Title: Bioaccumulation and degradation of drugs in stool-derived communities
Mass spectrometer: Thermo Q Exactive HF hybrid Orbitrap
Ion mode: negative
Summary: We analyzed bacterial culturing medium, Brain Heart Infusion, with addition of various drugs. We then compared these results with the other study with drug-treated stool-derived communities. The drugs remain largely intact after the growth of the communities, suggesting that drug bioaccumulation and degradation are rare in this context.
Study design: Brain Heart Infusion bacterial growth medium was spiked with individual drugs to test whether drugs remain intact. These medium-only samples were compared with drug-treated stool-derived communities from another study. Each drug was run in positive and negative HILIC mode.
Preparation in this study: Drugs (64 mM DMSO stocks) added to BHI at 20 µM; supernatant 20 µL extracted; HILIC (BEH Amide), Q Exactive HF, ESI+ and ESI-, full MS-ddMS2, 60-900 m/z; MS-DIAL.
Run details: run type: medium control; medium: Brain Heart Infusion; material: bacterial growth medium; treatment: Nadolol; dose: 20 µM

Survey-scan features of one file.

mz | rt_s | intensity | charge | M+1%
401.168 | 172 | 3.4e5 | - | -
414.200 | 172 | 3.3e5 | - | -
379.082 | 172 | 3.2e5 | - | -
311.038 | 172 | 2.6e5 | - | -
373.221 | 172 | 2.6e5 | - | -
166.965 | 172 | 2.6e5 | - | -
396.189 | 172 | 2.5e5 | - | -
416.251 | 172 | 2.5e5 | - | -
475.130 | 172 | 2.4e5 | - | -
533.136 | 172 | 2.4e5 | - | -
168.042 | 172 | 2.3e5 | - | -
557.258 | 172 | 2.2e5 | - | -
358.173 | 172 | 2.0e5 | - | -
199.072 | 172 | 1.6e5 | - | -
304.145 | 172 | 1.6e5 | - | -
433.194 | 173 | 9.0e5 | - | -
323.029 | 173 | 7.7e5 | - | -
304.115 | 173 | 7.1e5 | - | -
419.179 | 173 | 4.9e5 | - | -
329.147 | 173 | 4.0e5 | - | -
276.139 | 173 | 3.1e5 | - | -
587.268 | 173 | 3.1e5 | - | -
382.173 | 173 | 2.3e5 | - | -
400.231 | 173 | 2.1e5 | - | -
412.256 | 173 | 2.0e5 | - | -
375.152 | 173 | 2.0e5 | - | -
267.072 | 173 | 1.9e5 | - | -
395.131 | 173 | 1.8e5 | - | -
487.216 | 173 | 1.5e5 | - | -
453.211 | 173 | 1.5e5 | - | -
229.083 | 173 | 1.5e5 | - | -
178.072 | 173 | 4.7e5 | - | -
473.091 | 173 | 4.5e5 | - | -
544.226 | 173 | 4.5e5 | - | -
460.205 | 173 | 4.1e5 | - | -
343.162 | 173 | 2.7e5 | - | -
348.141 | 173 | 2.7e5 | - | -
547.289 | 173 | 2.5e5 | - | -
447.173 | 173 | 2.2e5 | - | -
420.235 | 173 | 1.6e5 | - | -
161.056 | 174 | 1.1e6 | - | -
246.109 | 174 | 7.1e5 | - | -
253.131 | 174 | 7.1e5 | - | -
677.338 | 174 | 3.7e5 | - | -
206.067 | 174 | 2.6e5 | - | -
405.071 | 174 | 2.6e5 | - | -
218.067 | 174 | 1.6e5 | - | -
329.194 | 174 | 1.6e5 | - | -
386.241 | 174 | 1.4e5 | - | -
115.003 | 174 | 1.1e6 | - | -
191.070 | 174 | 9.2e5 | - | -
134.034 | 174 | 7.9e5 | - | -
114.019 | 174 | 6.0e5 | - | -
537.063 | 174 | 5.7e5 | - | -
303.060 | 174 | 4.5e5 | - | -
185.056 | 174 | 4.0e5 | - | -
133.027 | 174 | 3.6e5 | - | -
236.023 | 174 | 3.3e5 | - | -
198.991 | 174 | 2.0e5 | - | -
370.150 | 174 | 1.8e5 | - | -
279.018 | 174 | 1.7e5 | - | -
273.121 | 174 | 1.3e5 | - | -
483.294 | 174 | 1.0e6 | 1 | 30
257.126 | 174 | 4.2e5 | - | -
373.065 | 174 | 3.5e5 | - | -
415.124 | 174 | 3.3e5 | - | -
543.690 | 174 | 3.0e5 | - | -
301.044 | 174 | 2.8e5 | - | -
371.157 | 174 | 2.4e5 | - | -
543.243 | 174 | 2.4e5 | - | -
457.134 | 174 | 1.6e5 | - | -
259.034 | 174 | 1.5e5 | - | -
310.152 | 174 | 1.4e5 | - | -
342.143 | 175 | 9.3e5 | - | -
202.083 | 175 | 7.1e5 | - | -
443.631 | 175 | 6.3e5 | 2 | 30
294.928 | 175 | 5.8e5 | - | -
158.925 | 175 | 5.2e5 | - | -
420.021 | 175 | 5.1e5 | - | -
257.114 | 175 | 5.0e5 | - | -
308.162 | 175 | 4.7e5 | - | -
112.936 | 175 | 4.4e5 | - | -
412.113 | 175 | 3.7e5 | - | -
178.940 | 175 | 3.6e5 | - | -
581.272 | 175 | 3.5e5 | - | -
264.147 | 175 | 3.4e5 | - | -
559.237 | 175 | 3.4e5 | - | -
272.089 | 175 | 3.3e5 | - | -
210.962 | 175 | 3.3e5 | - | -
331.055 | 175 | 2.9e5 | - | -
314.906 | 175 | 2.6e5 | - | -
204.015 | 175 | 2.6e5 | - | -
412.883 | 175 | 2.2e5 | - | -
443.191 | 175 | 2.1e5 | - | -
73.231 | 175 | 2.0e5 | - | -
194.027 | 175 | 1.8e5 | - | -
277.033 | 175 | 1.8e5 | - | -
332.110 | 175 | 1.6e5 | - | -
80.963 | 175 | 1.6e5 | - | -
303.131 | 175 | 6.7e5 | - | -
197.895 | 175 | 3.9e5 | - | -
301.188 | 175 | 3.4e5 | - | -
401.108 | 175 | 3.2e5 | - | -
238.002 | 175 | 2.7e5 | - | -
216.928 | 175 | 2.6e5 | - | -
358.066 | 175 | 2.5e5 | - | -
176.020 | 175 | 1.9e5 | - | -
460.028 | 176 | 7.0e5 | - | -
164.956 | 176 | 2.9e5 | - | -
199.001 | 176 | 2.6e5 | - | -
270.157 | 176 | 2.5e5 | - | -
376.136 | 176 | 2.2e5 | - | -
364.065 | 176 | 1.8e5 | - | -
369.058 | 176 | 1.1e6 | - | -
383.059 | 176 | 1.0e6 | - | -
433.158 | 176 | 5.3e5 | - | -
300.049 | 176 | 4.8e5 | - | -
404.131 | 176 | 3.9e5 | - | -
330.071 | 176 | 3.1e5 | - | -
297.083 | 176 | 3.0e5 | - | -
372.082 | 176 | 2.6e5 | - | -
274.105 | 176 | 1.1e6 | - | -
328.174 | 176 | 6.6e5 | - | -
673.270 | 176 | 6.0e5 | 1 | 30
236.077 | 176 | 4.1e5 | - | -
293.099 | 176 | 3.1e5 | - | -
479.146 | 176 | 1.8e5 | - | -
308.099 | 177 | 1.4e6 | - | -
469.278 | 177 | 1.4e6 | 1 | 25
174.101 | 177 | 1.3e6 | - | -
445.193 | 177 | 1.3e6 | - | -
259.105 | 177 | 1.2e6 | - | -
266.088 | 177 | 1.2e6 | - | -
246.073 | 177 | 1.2e6 | - | -
156.077 | 177 | 1.1e6 | - | -
619.305 | 177 | 1.0e6 | - | -
567.334 | 177 | 8.3e5 | - | -
155.059 | 177 | 8.2e5 | - | -
180.148 | 177 | 7.9e5 | - | -
444.247 | 177 | 5.9e5 | - | -
93.045 | 177 | 5.3e5 | - | -
268.055 | 177 | 5.3e5 | - | -
420.174 | 177 | 5.2e5 | - | -
362.121 | 177 | 4.6e5 | - | -
110.071 | 177 | 3.9e5 | - | -
351.141 | 177 | 2.8e5 | - | -
262.105 | 177 | 2.7e5 | - | -
251.115 | 177 | 2.4e5 | - | -
137.035 | 177 | 2.4e5 | - | -
307.115 | 177 | 2.0e5 | - | -
114.055 | 177 | 1.5e5 | - | -
135.029 | 177 | 1.4e5 | - | -
71.013 | 177 | 1.3e5 | - | -
188.067 | 177 | 1.4e6 | - | -
292.115 | 177 | 1.1e6 | - | -
242.151 | 177 | 9.1e5 | - | -
345.214 | 177 | 8.8e5 | - | -
190.072 | 177 | 7.6e5 | - | -
195.051 | 177 | 6.6e5 | - | -
280.104 | 177 | 5.2e5 | - | -
423.163 | 177 | 5.0e5 | 2 | 39
376.101 | 177 | 4.6e5 | - | -
387.152 | 177 | 4.3e5 | - | -
250.093 | 177 | 3.5e5 | - | -
455.263 | 177 | 3.3e5 | - | -
317.110 | 177 | 3.3e5 | - | -
331.126 | 177 | 3.2e5 | - | -
430.230 | 177 | 3.2e5 | - | -
61.987 | 177 | 2.9e5 | - | -
379.136 | 177 | 2.9e5 | - | -
391.147 | 177 | 2.9e5 | - | -
402.236 | 177 | 2.9e5 | - | -
673.317 | 177 | 2.5e5 | - | -
165.040 | 177 | 2.3e5 | - | -
206.067 | 177 | 2.0e5 | - | -
375.152 | 177 | 1.9e5 | - | -
498.232 | 177 | 1.8e5 | - | -
368.158 | 177 | 1.7e5 | - | -
132.923 | 177 | 1.7e5 | - | -
313.188 | 177 | 1.5e5 | - | -
459.258 | 177 | 1.5e5 | - | -
346.137 | 177 | 1.5e5 | - | -
373.209 | 178 | 1.5e6 | 1 | 20
179.056 | 178 | 1.5e6 | - | -
243.062 | 178 | 1.3e6 | 1 | 8
211.083 | 178 | 1.3e6 | 1 | 11
215.067 | 178 | 1.2e6 | - | -
171.041 | 178 | 8.6e5 | - | -
115.920 | 178 | 7.9e5 | - | -
290.099 | 178 | 7.3e5 | - | -
325.162 | 178 | 7.3e5 | - | -
289.115 | 178 | 6.0e5 | - | -
472.205 | 178 | 5.7e5 | - | -
239.115 | 178 | 5.4e5 | - | -
162.040 | 178 | 5.4e5 | - | -
320.110 | 178 | 5.2e5 | 1 | 20
153.148 | 178 | 5.1e5 | - | -
358.210 | 178 | 4.4e5 | - | -
361.137 | 178 | 4.1e5 | - | -
388.220 | 178 | 3.6e5 | - | -
460.242 | 178 | 3.5e5 | - | -
340.163 | 178 | 3.4e5 | - | -
505.179 | 178 | 3.1e5 | - | -
305.018 | 178 | 3.0e5 | - | -
372.225 | 178 | 3.0e5 | - | -
420.235 | 178 | 2.9e5 | - | -
276.084 | 178 | 2.9e5 | - | -
367.136 | 178 | 2.8e5 | - | -
296.136 | 178 | 2.6e5 | - | -
146.095 | 178 | 2.5e5 | - | -
248.089 | 178 | 2.1e5 | - | -
473.273 | 178 | 2.0e5 | - | -
531.279 | 178 | 2.0e5 | - | -
408.199 | 178 | 2.0e5 | - | -
474.257 | 178 | 1.9e5 | - | -
367.174 | 178 | 1.8e5 | - | -
220.082 | 178 | 1.7e5 | - | -
429.247 | 178 | 1.6e5 | - | -
332.032 | 178 | 1.6e5 | - | -
416.215 | 178 | 1.6e5 | - | -
101.933 | 178 | 1.4e5 | - | -
287.173 | 178 | 9.6e5 | - | -
116.928 | 178 | 9.0e5 | - | -
460.224 | 178 | 8.5e5 | 1 | 22
388.147 | 178 | 7.7e5 | 1 | 21
337.125 | 178 | 7.5e5 | - | -
100.933 | 178 | 6.9e5 | - | -
406.220 | 178 | 6.8e5 | - | -
359.194 | 178 | 6.2e5 | - | -
492.294 | 178 | 5.8e5 | 1 | 25
189.051 | 178 | 5.0e5 | - | -
245.089 | 178 | 4.0e5 | - | -
382.173 | 178 | 3.8e5 | - | -
485.201 | 178 | 2.9e5 | - | -
326.147 | 178 | 2.7e5 | - | -
357.104 | 178 | 2.7e5 | - | -
390.116 | 178 | 2.3e5 | - | -
444.174 | 178 | 2.2e5 | - | -
814.795 | 178 | 2.2e5 | - | -
531.206 | 178 | 1.8e5 | - | -
611.043 | 178 | 1.7e5 | - | -
403.147 | 178 | 1.6e5 | - | -
263.088 | 178 | 1.3e5 | - | -
497.102 | 179 | 5.1e5 | - | -
316.115 | 179 | 3.1e5 | - | -
365.120 | 179 | 3.0e5 | - | -
317.183 | 179 | 3.0e5 | - | -
318.094 | 179 | 2.6e5 | - | -
395.131 | 179 | 2.4e5 | - | -
377.131 | 179 | 1.8e5 | - | -
314.055 | 179 | 1.8e5 | - | -
418.158 | 179 | 1.6e5 | - | -
314.112 | 179 | 1.4e5 | - | -
419.142 | 179 | 1.4e5 | - | -
587.126 | 179 | 1.3e5 | - | -
447.137 | 179 | 1.3e5 | - | -
491.163 | 179 | 1.2e6 | 1 | 21
282.121 | 179 | 1.1e6 | 1 | 12
348.105 | 179 | 7.0e5 | - | -
519.158 | 179 | 4.6e5 | - | -
242.078 | 179 | 2.5e5 | - | -
312.131 | 179 | 2.0e5 | - | -
306.094 | 179 | 1.5e5 | - | -
294.083 | 179 | 1.1e6 | - | -
245.125 | 179 | 8.8e5 | 1 | 9
229.046 | 179 | 3.9e5 | - | -
462.185 | 179 | 3.2e5 | - | -
532.238 | 179 | 3.2e5 | - | -
422.088 | 179 | 1.6e5 | - | -
520.750 | 179 | 1.6e5 | - | -
274.152 | 180 | 7.2e5 | - | -
201.051 | 180 | 6.1e5 | - | -
317.147 | 180 | 5.2e5 | 1 | 15
345.178 | 180 | 5.1e5 | 1 | 14
224.067 | 180 | 4.1e5 | - | -
404.142 | 180 | 4.0e5 | 1 | 17
144.923 | 180 | 3.9e5 | - | -
217.119 | 180 | 3.4e5 | - | -
490.179 | 180 | 2.5e5 | - | -
660.809 | 180 | 2.4e5 | 2 | 96
681.179 | 180 | 2.2e5 | - | -
540.172 | 180 | 2.0e5 | - | -
704.239 | 180 | 1.9e5 | - | -
610.060 | 180 | 1.9e5 | - | -
538.706 | 180 | 1.6e5 | 2 | 58
487.252 | 180 | 1.4e5 | - | -
344.123 | 180 | 1.3e5 | - | -
230.126 | 180 | 8.3e5 | 1 | 6
87.008 | 180 | 3.7e5 | - | -
374.132 | 180 | 3.5e5 | 1 | 21
304.526 | 180 | 3.5e5 | - | -
191.009 | 180 | 3.3e5 | - | -
191.011 | 180 | 3.2e5 | - | -
521.739 | 180 | 3.1e5 | 2 | 51
386.278 | 180 | 2.4e5 | - | -
336.042 | 180 | 1.8e5 | - | -
414.284 | 180 | 1.8e5 | - | -
224.023 | 180 | 1.3e5 | - | -
302.147 | 181 | 7.9e5 | 1 | 11
335.157 | 181 | 7.3e5 | 1 | 11
268.105 | 181 | 4.2e5 | - | -
161.093 | 181 | 2.6e5 | - | -
303.168 | 181 | 2.6e5 | - | -
652.344 | 181 | 2.4e5 | 1 | 40
361.045 | 181 | 2.2e5 | - | -
85.028 | 181 | 1.5e5 | - | -
513.124 | 181 | 1.5e5 | - | -
116.071 | 181 | 1.1e6 | - | -
269.089 | 181 | 7.3e5 | 1 | 10
324.529 | 181 | 5.4e5 | 2 | 27
203.103 | 181 | 4.1e5 | - | -
359.169 | 181 | 1.7e5 | - | -
228.062 | 181 | 1.5e5 | - | -
301.163 | 182 | 6.7e5 | 1 | 13
260.137 | 182 | 6.2e5 | 1 | 10
273.157 | 182 | 5.7e5 | 1 | 15
395.241 | 182 | 4.9e5 | 1 | 18
287.148 | 182 | 2.4e5 | - | -
616.295 | 182 | 1.8e5 | - | -
487.211 | 182 | 1.8e5 | 2 | 48
569.684 | 182 | 1.8e5 | 2 | 56
405.127 | 182 | 1.7e5 | - | -
620.217 | 182 | 1.5e5 | - | -
650.066 | 182 | 1.4e5 | - | -
477.148 | 182 | 1.4e5 | - | -
259.141 | 182 | 8.7e5 | 1 | 10
333.059 | 182 | 7.6e5 | - | -
288.132 | 182 | 5.1e5 | - | -
589.280 | 182 | 3.1e5 | 2 | 60
184.001 | 182 | 2.8e5 | - | -
333.178 | 182 | 1.5e5 | - | -
242.115 | 182 | 1.4e5 | - | -
402.200 | 183 | 9.2e5 | 1 | 15
621.201 | 183 | 6.6e5 | 1 | 24
515.320 | 183 | 4.4e5 | 1 | 26
361.173 | 183 | 3.7e5 | - | -
360.189 | 183 | 2.0e5 | - | -
352.108 | 183 | 1.3e5 | - | -
307.151 | 183 | 1.4e6 | 1 | 15
549.180 | 183 | 6.7e5 | 1 | 24
191.069 | 183 | 6.0e5 | - | -
104.034 | 183 | 3.0e5 | - | -
389.168 | 183 | 3.0e5 | - | -
606.075 | 183 | 2.2e5 | - | -
564.180 | 183 | 2.2e5 | - | -
347.157 | 183 | 5.1e5 | - | -
578.689 | 183 | 4.8e5 | 2 | 41
324.037 | 183 | 3.3e5 | - | -
87.008 | 183 | 3.3e5 | - | -
388.184 | 183 | 2.8e5 | - | -
375.152 | 183 | 1.9e5 | - | -
338.067 | 183 | 1.7e5 | - | -
458.077 | 183 | 1.5e5 | - | -
113.936 | 184 | 8.3e5 | - | -
344.040 | 184 | 2.8e5 | - | -
79.956 | 184 | 2.1e5 | - | -
195.859 | 184 | 1.8e5 | - | -
291.794 | 184 | 1.8e5 | - | -
210.904 | 185 | 1.3e6 | - | -
196.923 | 185 | 1.1e6 | - | -
98.963 | 185 | 4.3e5 | - | -
97.959 | 185 | 4.3e5 | - | -
288.987 | 185 | 4.3e5 | - | -
216.909 | 185 | 2.5e5 | - | -
196.885 | 185 | 2.2e5 | - | -
196.931 | 185 | 2.2e5 | - | -
195.926 | 185 | 2.1e5 | - | -
164.934 | 185 | 1.4e5 | - | -
176.916 | 185 | 1.4e5 | - | -
158.978 | 185 | 1.0e6 | 1 | 14
282.157 | 185 | 6.1e5 | 1 | 14
356.990 | 185 | 3.5e5 | - | -
174.937 | 185 | 1.6e5 | - | -
259.022 | 185 | 6.6e5 | 1 | 7
421.076 | 185 | 4.4e5 | - | -
350.103 | 186 | 5.2e5 | - | -
273.193 | 186 | 4.5e5 | 1 | 12
301.199 | 186 | 3.2e5 | 1 | 19
618.672 | 186 | 2.9e5 | 2 | 47
457.538 | 187 | 2.2e5 | - | -
530.294 | 187 | 1.7e5 | 1 | 25
477.540 | 187 | 2.3e5 | 2 | 36
457.047 | 188 | 1.4e5 | - | -
112.936 | 188 | 5.5e5 | - | -
477.049 | 188 | 3.2e5 | 1 | 12
96.969 | 189 | 1.5e6 | - | -
190.969 | 189 | 5.6e5 | - | -
89.023 | 189 | 5.2e5 | - | -
191.029 | 189 | 3.1e5 | - | -
497.052 | 189 | 2.2e5 | 2 | 40
111.008 | 190 | 1.3e6 | - | -
191.027 | 190 | 3.5e5 | - | -
486.546 | 190 | 1.3e5 | - | -
61.987 | 190 | 2.9e5 | - | -
88.039 | 190 | 2.8e5 | - | -
191.011 | 190 | 2.6e5 | - | -
111.008 | 191 | 1.4e6 | - | -
191.009 | 191 | 2.8e5 | - | -
96.969 | 191 | 1.5e6 | - | -
116.928 | 191 | 9.5e5 | - | -
